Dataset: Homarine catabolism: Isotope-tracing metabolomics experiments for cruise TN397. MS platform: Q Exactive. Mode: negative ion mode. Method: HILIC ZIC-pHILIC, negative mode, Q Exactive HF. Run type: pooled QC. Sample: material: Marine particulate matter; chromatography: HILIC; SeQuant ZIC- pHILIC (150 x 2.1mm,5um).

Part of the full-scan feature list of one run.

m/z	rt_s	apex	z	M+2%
135.0666	731	1.8e5	-	-
92.9587	731	1.7e5	-	-
134.8936	731	1.5e5	-	-
119.0240	731	1.4e5	-	-
179.0567	731	1.4e5	-	-
94.0396	731	9.3e4	-	-
174.0777	731	8.1e4	-	-
178.0614	731	7.7e4	-	-
61.0366	731	7.4e4	-	-
117.0197	731	7.1e4	-	-
188.0572	731	6.7e4	-	-
95.0603	731	5.8e4	-	-
115.0502	731	5.5e4	-	-
80.0106	731	5.3e4	-	-
126.0298	731	5.2e4	-	-
199.0733	731	4.7e4	-	-
117.0447	731	4.3e4	-	-
138.0663	732	1.8e5	-	-
137.0459	732	6.7e4	-	-
167.0567	732	4.3e4	-	-
131.0816	733	7.9e4	-	-
146.0542	733	5.8e4	-	-
191.0565	733	5.0e4	-	-
82.9597	734	6.3e4	-	-
201.0777	734	6.2e4	-	-
156.9427	734	6.2e4	-	-
176.0821	734	5.2e4	-	-
112.0141	734	4.1e4	-	-
160.0608	735	2.1e5	-	-
174.0876	735	9.1e4	-	-
214.0795	735	7.8e4	-	-
183.0669	735	6.0e4	-	-
156.0558	735	5.3e4	-	-
148.0619	735	4.9e4	-	-
157.0511	735	2.4e5	-	-
115.0290	735	5.3e4	-	-
113.0233	735	4.1e4	-	-
61.0018	736	2.5e5	-	-
115.0026	737	8.1e4	-	-
78.9578	737	7.9e4	-	-
152.9702	737	7.5e4	-	-
78.9177	738	4.5e5	-	-
107.0432	738	3.4e5	-	-
84.0191	738	1.8e5	-	-
137.0346	738	1.6e5	-	-
108.0385	738	1.2e5	-	-
172.0094	738	1.1e5	-	-
244.0590	738	6.5e4	-	-
158.0715	738	5.6e4	-	-
149.0347	738	4.6e4	-	-
226.8956	738	4.5e4	-	-
88.0392	739	3.0e5	-	-
124.0505	739	2.8e5	-	-
110.0429	739	9.9e4	-	-
140.0455	739	9.2e4	-	-
151.0616	739	7.5e4	-	-
119.0353	739	5.0e4	-	-
151.0504	739	5.0e4	-	-
154.0113	739	4.5e4	-	-
130.9562	739	4.4e4	-	-
61.0038	740	5.0e4	-	-
182.0580	743	7.2e4	-	-
129.0910	744	1.1e5	-	-
429.1251	744	4.6e4	-	-
84.0443	744	4.2e4	-	-
131.0353	745	4.2e5	-	-
65.9973	745	2.5e5	-	-
138.0662	745	1.9e5	-	-
104.0242	745	9.4e4	-	-
164.0457	745	8.9e4	-	-
200.0936	746	8.6e4	-	-
107.0369	746	8.0e4	-	-
210.0781	746	6.5e4	-	-
146.0543	746	6.4e4	-	-
191.0932	746	6.2e4	-	-
79.0289	746	5.5e4	-	-
154.0613	746	4.9e4	-	-
80.0106	746	4.8e4	-	-
61.0266	746	8.0e4	-	-
111.0552	747	3.4e5	-	-
167.0567	747	5.1e4	-	-
85.0395	748	4.4e4	-	-
228.0695	751	4.0e4	-	-
78.9177	752	4.5e5	-	-
134.8936	752	1.7e5	-	-
179.0566	752	1.1e5	-	-
306.0498	752	6.2e4	-	-
126.0298	752	5.6e4	-	-
94.9559	752	5.4e4	-	-
144.9741	752	4.2e4	-	-
61.0039	753	1.2e5	-	-
96.9589	754	2.5e5	-	-
115.0137	754	5.7e4	-	-
200.0571	754	5.4e4	-	-
109.0508	754	5.4e4	-	-
68.0242	754	4.8e4	-	-
203.0933	754	4.7e4	-	-
228.0888	754	4.3e4	-	-
155.0353	754	4.1e4	-	-
94.0399	755	6.4e4	-	-
257.9391	755	6.0e4	-	-
211.0734	755	5.1e4	-	-
93.0195	755	4.0e4	-	-
61.0175	756	3.8e5	-	-
82.0286	757	5.0e5	-	-
107.0432	757	3.3e5	-	-
124.0505	757	2.9e5	-	-
187.0619	757	1.3e5	-	-
96.0079	757	1.1e5	-	-
188.0572	757	6.6e4	-	-
137.0540	757	4.6e4	-	-
119.0352	758	4.8e4	-	-
129.0183	759	8.3e4	-	-
135.9699	759	4.7e4	-	-
61.0269	759	8.0e4	-	-
198.0780	760	1.3e5	-	-
214.0800	760	9.4e4	-	-
213.0734	760	7.7e4	-	-
210.0782	760	6.5e4	-	-
169.0511	760	6.4e4	-	-
203.0567	760	4.4e4	-	-
158.0714	760	4.4e4	-	-
131.0353	761	3.9e5	-	-
146.0543	761	5.4e4	-	-
115.0291	761	5.0e4	-	-
196.0622	761	4.2e4	-	-
103.0389	761	4.0e4	-	-
61.0367	762	8.4e4	-	-
99.0076	762	6.0e4	-	-
73.0283	763	2.8e5	-	-
134.0462	764	4.5e4	-	-
171.0056	765	3.3e5	-	-
95.0602	765	5.0e4	-	-
147.0289	766	4.6e5	-	-
61.0030	766	1.2e5	-	-
76.9868	767	4.6e5	-	-
176.0824	767	4.7e4	-	-
196.0623	769	4.5e4	-	-
113.0232	769	4.0e4	-	-
133.0397	770	9.9e4	-	-
117.0910	770	5.7e4	-	-
606.0747	770	4.2e4	-	-
193.0722	771	7.3e4	-	-
91.0388	771	5.6e4	-	-
151.0504	771	5.5e4	-	-
126.0185	771	5.0e4	-	-
84.0443	771	4.9e4	-	-
230.1046	771	4.6e4	-	-
134.0462	771	4.5e4	-	-
115.0502	771	4.5e4	-	-
77.9684	771	4.1e4	-	-
115.0057	772	5.6e4	-	-
93.0002	772	5.1e4	-	-
156.9424	772	4.2e4	-	-
145.0132	772	3.9e5	-	-
167.9965	772	1.3e5	-	-
101.0232	773	1.8e5	-	-
61.0175	774	3.3e5	-	-
89.0133	774	1.5e5	-	-
93.0446	774	5.4e4	-	-
135.0189	774	4.3e4	-	-
61.0073	774	4.2e4	-	-
275.1250	775	7.5e4	-	-
228.0696	777	5.7e4	-	-
61.0430	777	4.8e4	-	-
323.0288	778	1.0e5	-	-
61.0270	778	8.8e4	-	-
276.9885	778	5.4e4	-	-
108.0443	779	4.9e4	-	-
341.1090	780	1.2e5	-	-
159.0294	780	6.8e4	-	-
91.0388	780	4.8e4	-	-
61.2215	780	4.1e4	-	-
177.0398	782	2.9e5	-	-
142.0401	782	7.5e4	-	-
95.9749	783	4.3e4	-	-
61.0359	784	1.0e5	-	-
415.1460	786	1.1e5	-	-
134.8936	786	5.0e4	-	-
188.0936	786	4.6e4	-	-
61.0020	787	2.8e5	-	-
214.0798	788	6.4e4	-	-
84.0443	788	5.1e4	-	-
123.0665	788	4.1e4	-	-
124.0505	789	2.6e5	-	-
213.0884	789	5.7e4	-	-
116.0342	789	5.6e4	-	-
213.0735	791	8.3e4	-	-
94.9559	791	4.5e4	-	-
154.0612	792	5.1e4	-	-
80.0241	792	4.1e4	-	-
137.0540	792	4.1e4	-	-
95.9790	793	3.0e5	-	-
97.0032	793	4.3e4	-	-
66.0085	794	4.4e5	-	-
122.0349	794	4.3e5	-	-
124.0505	794	3.6e5	-	-
113.0345	794	1.5e5	-	-
137.0458	794	1.0e5	-	-
158.0464	794	8.9e4	-	-
